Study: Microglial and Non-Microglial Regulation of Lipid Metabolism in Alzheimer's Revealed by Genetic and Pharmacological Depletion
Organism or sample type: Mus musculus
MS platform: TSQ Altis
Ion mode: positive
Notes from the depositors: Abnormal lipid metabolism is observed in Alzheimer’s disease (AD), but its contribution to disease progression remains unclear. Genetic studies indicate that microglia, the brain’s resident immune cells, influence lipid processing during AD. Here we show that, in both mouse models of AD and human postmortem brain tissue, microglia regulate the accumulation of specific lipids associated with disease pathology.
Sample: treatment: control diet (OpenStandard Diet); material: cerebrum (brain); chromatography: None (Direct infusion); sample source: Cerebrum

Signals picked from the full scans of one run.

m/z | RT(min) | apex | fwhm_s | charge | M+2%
805.6 | 6.87 | 5.7e5 | 134 | - | -
762.6 | 6.87 | 5.4e5 | 133 | - | -
777.3 | 6.87 | 4.2e5 | 6 | - | -
751.5 | 6.87 | 4.1e5 | 134 | - | -
603.4 | 6.87 | 3.4e5 | 135 | 1 | -
828.3 | 6.87 | 3.3e5 | 10 | - | -
691.4 | 6.87 | 3.2e5 | 139 | - | -
827.6 | 6.87 | 2.7e5 | 133 | - | -
601.4 | 6.87 | 2.6e5 | 18 | 1 | -
866.5 | 6.87 | 2.4e5 | 8 | - | -
847.6 | 6.87 | 2.3e5 | 133 | - | -
865.5 | 6.87 | 2.0e5 | 132 | - | -
723.6 | 6.88 | 1.1e6 | 134 | - | -
747.3 | 6.88 | 8.2e5 | 8 | - | -
778.4 | 6.88 | 5.1e5 | 136 | - | -
801.6 | 6.88 | 4.1e5 | 133 | - | -
677.2 | 6.88 | 3.0e5 | 134 | 1 | -
605.4 | 6.88 | 2.4e5 | 132 | - | -
826.2 | 6.88 | 2.2e5 | 8 | - | -
862.6 | 6.88 | 2.2e5 | 133 | - | -
863.5 | 6.88 | 2.2e5 | 6 | - | -
868.6 | 6.88 | 1.9e5 | 131 | - | -
688.2 | 6.88 | 1.9e5 | 134 | - | -
748.3 | 6.89 | 6.8e5 | 131 | - | -
711.5 | 6.89 | 4.3e5 | 134 | - | -
749.9 | 6.89 | 4.1e5 | 5 | - | -
732.5 | 6.89 | 3.2e5 | 132 | - | -
721.4 | 6.89 | 2.9e5 | 132 | - | -
727.5 | 6.89 | 2.4e5 | 132 | - | -
619.0 | 6.89 | 2.2e5 | 10 | - | -
858.5 | 6.89 | 2.2e5 | 10 | 1 | -
837.5 | 6.89 | 2.2e5 | 133 | - | -
690.0 | 6.89 | 2.1e5 | 13 | - | -
705.1 | 6.89 | 1.9e5 | 9 | - | -
710.6 | 6.91 | 5.7e5 | 137 | - | -
633.4 | 6.91 | 2.9e5 | 134 | - | -
861.6 | 6.91 | 2.4e5 | 133 | - | -
646.9 | 6.91 | 2.1e5 | 11 | - | -
615.4 | 6.91 | 2.0e5 | 135 | - | -
878.7 | 6.91 | 1.9e5 | 14 | - | -
777.6 | 6.92 | 5.3e5 | 148 | - | -
899.6 | 6.92 | 3.1e5 | 10 | - | -
624.5 | 6.92 | 3.0e5 | 132 | - | -
744.5 | 6.92 | 2.5e5 | 133 | - | -
677.6 | 6.92 | 2.3e5 | 8 | - | -
717.6 | 6.92 | 2.2e5 | 139 | - | -
724.5 | 6.93 | 8.8e5 | 134 | - | -
750.3 | 6.93 | 4.6e5 | 126 | - | -
731.6 | 6.93 | 3.5e5 | 132 | - | -
821.5 | 6.93 | 3.3e5 | 135 | - | -
719.4 | 6.93 | 2.8e5 | 132 | - | -
712.5 | 6.93 | 2.5e5 | 132 | - | -
720.9 | 6.93 | 2.3e5 | 9 | - | -
601.1 | 6.93 | 2.1e5 | 10 | - | -
648.4 | 6.93 | 2.0e5 | 133 | - | -
778.9 | 6.95 | 5.6e5 | 9 | - | -
860.6 | 6.95 | 3.5e5 | 133 | - | -
844.6 | 6.95 | 3.3e5 | 132 | - | -
730.6 | 6.95 | 3.1e5 | 22 | - | -
828.6 | 6.95 | 3.0e5 | 133 | - | -
623.4 | 6.95 | 2.8e5 | 135 | - | -
857.6 | 6.95 | 2.5e5 | 134 | 1 | -
831.6 | 6.95 | 2.5e5 | 131 | - | -
619.4 | 6.95 | 2.4e5 | 131 | 1 | -
704.4 | 6.95 | 2.2e5 | 135 | - | -
869.6 | 6.95 | 2.2e5 | 131 | - | -
632.0 | 6.95 | 2.1e5 | 131 | - | -
876.6 | 6.95 | 2.0e5 | 135 | - | -
888.6 | 6.95 | 2.0e5 | 130 | 1 | -
613.3 | 6.95 | 2.0e5 | 134 | 1 | -
703.4 | 6.95 | 1.9e5 | 133 | - | -
713.5 | 6.95 | 1.9e5 | 133 | - | -
747.5 | 6.96 | 6.3e5 | 130 | - | -
753.3 | 6.96 | 4.4e5 | 126 | - | -
823.5 | 6.96 | 3.3e5 | 137 | - | -
822.1 | 6.96 | 3.2e5 | 127 | - | -
647.4 | 6.96 | 2.9e5 | 133 | - | -
829.6 | 6.96 | 2.6e5 | 133 | - | -
621.4 | 6.96 | 2.5e5 | 133 | - | -
663.4 | 6.96 | 2.5e5 | 132 | - | -
726.6 | 6.96 | 2.4e5 | 135 | - | -
825.6 | 6.96 | 2.4e5 | 132 | - | -
853.8 | 6.96 | 2.2e5 | 7 | - | -
642.6 | 6.96 | 2.2e5 | 125 | - | -
870.6 | 6.96 | 2.2e5 | 135 | - | -
699.4 | 6.96 | 2.1e5 | 135 | - | -
687.4 | 6.96 | 2.1e5 | 133 | - | -
654.0 | 6.96 | 2.1e5 | 4 | - | -
665.0 | 6.96 | 2.1e5 | 6 | - | -
705.5 | 6.96 | 2.0e5 | 131 | - | -
717.0 | 6.96 | 2.0e5 | 130 | - | -
631.4 | 6.97 | 3.4e5 | 135 | - | -
846.6 | 6.97 | 2.9e5 | 133 | - | -
843.6 | 6.97 | 2.8e5 | 132 | - | -
913.8 | 6.97 | 2.8e5 | 132 | - | -
826.6 | 6.97 | 2.7e5 | 129 | - | -
698.5 | 6.97 | 2.5e5 | 133 | - | -
609.3 | 6.97 | 2.4e5 | 133 | - | -
732.9 | 6.97 | 2.3e5 | 5 | - | -
617.4 | 6.97 | 2.3e5 | 132 | - | -
895.3 | 6.97 | 1.9e5 | 10 | - | -
657.3 | 6.97 | 1.9e5 | 127 | - | -
867.6 | 6.97 | 1.9e5 | 8 | - | -
675.3 | 6.99 | 6.2e5 | 131 | 1 | -
722.4 | 6.99 | 6.1e5 | 131 | - | -
821.7 | 6.99 | 3.7e5 | 137 | - | -
708.5 | 6.99 | 3.4e5 | 134 | - | -
707.5 | 6.99 | 3.1e5 | 135 | - | -
709.5 | 6.99 | 2.9e5 | 147 | - | -
750.9 | 6.99 | 2.8e5 | 129 | - | -
667.4 | 6.99 | 2.4e5 | 132 | - | -
669.4 | 6.99 | 2.3e5 | 133 | - | -
637.1 | 6.99 | 2.3e5 | 129 | - | -
661.7 | 6.99 | 2.3e5 | 124 | - | -
651.2 | 6.99 | 2.3e5 | 129 | - | -
601.5 | 6.99 | 2.2e5 | 128 | - | -
645.5 | 6.99 | 2.1e5 | 132 | - | -
639.4 | 6.99 | 2.0e5 | 136 | - | -
866.7 | 6.99 | 2.0e5 | 124 | - | -
618.4 | 6.99 | 2.0e5 | 134 | - | -
632.9 | 7.00 | 2.2e5 | 128 | - | -
611.3 | 7.00 | 1.9e5 | 132 | - | -
485.2 | 9.07 | 2.0e5 | 12 | - | -
465.2 | 9.09 | 3.6e5 | 60 | - | -
487.3 | 9.15 | 2.3e5 | 60 | - | -
365.1 | 9.22 | 8.4e5 | 60 | - | -
360.3 | 9.24 | 6.0e5 | 60 | - | -
437.2 | 9.24 | 4.4e5 | 60 | - | -
461.2 | 9.24 | 3.6e5 | 60 | - | -
350.2 | 9.26 | 1.3e6 | 60 | - | -
363.2 | 9.26 | 1.1e6 | 60 | - | -
441.2 | 9.26 | 6.3e5 | 60 | - | -
447.2 | 9.26 | 5.3e5 | 60 | - | -
355.2 | 9.26 | 2.5e5 | 60 | - | -
433.2 | 9.28 | 2.0e5 | 60 | - | -
746.0 | 9.28 | 1.9e5 | 18 | - | -
455.2 | 9.33 | 2.4e5 | 59 | - | -
485.3 | 9.33 | 1.9e5 | 43 | - | -
439.3 | 9.35 | 8.8e5 | 60 | - | -
361.2 | 9.35 | 4.0e5 | 60 | - | -
423.2 | 9.35 | 2.4e5 | 60 | - | -
473.3 | 9.35 | 2.1e5 | 60 | - | -
417.2 | 9.35 | 1.9e5 | 60 | - | -
397.2 | 9.37 | 5.2e5 | 60 | - | -
420.2 | 9.37 | 3.9e5 | 60 | - | -
471.3 | 9.37 | 3.4e5 | 60 | - | -
351.1 | 9.37 | 3.0e5 | 60 | 1 | -
451.2 | 9.37 | 2.1e5 | 60 | - | -
393.2 | 9.39 | 5.0e5 | 60 | - | -
364.3 | 9.39 | 2.9e5 | 60 | - | -
411.2 | 9.39 | 2.9e5 | 60 | 1 | -
426.3 | 9.41 | 7.7e5 | 60 | - | -
405.2 | 9.44 | 7.4e7 | 60 | 1 | 4
421.2 | 9.44 | 4.3e6 | 60 | 1 | -
723.3 | 9.44 | 4.4e5 | 9 | - | -
424.2 | 9.44 | 2.4e5 | 60 | - | -
377.1 | 9.46 | 1.4e6 | 60 | - | -
429.2 | 9.46 | 8.4e5 | 60 | - | -
515.3 | 9.48 | 2.7e5 | 201 | - | -
440.3 | 9.48 | 2.3e5 | 60 | - | -
749.6 | 9.48 | 2.1e5 | 9 | - | -
545.3 | 9.48 | 2.0e5 | 40 | - | -
418.2 | 9.48 | 1.9e5 | 60 | - | -
419.2 | 9.52 | 1.8e6 | 60 | - | -
710.8 | 9.52 | 3.0e5 | 22 | - | -
385.2 | 9.52 | 2.6e5 | 60 | - | -
508.4 | 9.52 | 2.0e5 | 17 | - | -
459.3 | 9.57 | 2.4e5 | 60 | - | -
369.2 | 9.59 | 8.7e5 | 60 | - | -
449.2 | 9.59 | 4.9e5 | 60 | - | -
457.3 | 9.59 | 2.9e5 | 60 | 1 | -
404.2 | 9.61 | 6.2e6 | 60 | - | -
379.2 | 9.61 | 2.9e5 | 60 | - | -
481.2 | 9.61 | 2.2e5 | 60 | - | -
750.5 | 9.65 | 2.6e5 | 187 | - | -
353.1 | 9.67 | 2.9e5 | 60 | - | -
427.3 | 9.70 | 4.6e5 | 60 | - | -
443.2 | 9.70 | 3.5e5 | 60 | - | -
409.2 | 9.70 | 2.1e5 | 60 | - | -
383.2 | 9.72 | 5.1e5 | 60 | - | -
453.2 | 9.74 | 2.9e5 | 60 | - | -
425.2 | 9.83 | 2.8e6 | 60 | - | -
430.2 | 9.85 | 2.2e5 | 60 | - | -
529.3 | 9.85 | 2.1e5 | 182 | - | -
778.8 | 9.87 | 2.9e5 | 10 | - | -
753.6 | 9.89 | 4.4e5 | 181 | - | -
378.2 | 9.93 | 2.7e5 | 60 | - | -
672.9 | 9.96 | 2.5e5 | 130 | - | -
746.6 | 9.98 | 3.2e5 | 135 | - | -
413.2 | 9.98 | 2.8e5 | 60 | - | -
575.3 | 9.98 | 2.2e5 | 200 | - | -
485.3 | 9.98 | 1.9e5 | 12 | - | -
751.2 | 10.00 | 2.3e5 | 125 | - | -
748.8 | 10.02 | 2.2e5 | 171 | - | -
802.2 | 12.11 | 1.9e5 | 4 | - | -
753.8 | 12.19 | 3.5e5 | 11 | - | -
724.0 | 12.34 | 3.2e5 | 12 | - | -
758.7 | 12.56 | 2.0e5 | 11 | - | -
746.7 | 12.68 | 2.0e5 | 14 | - | -
778.4 | 12.78 | 2.3e5 | 16 | - | -
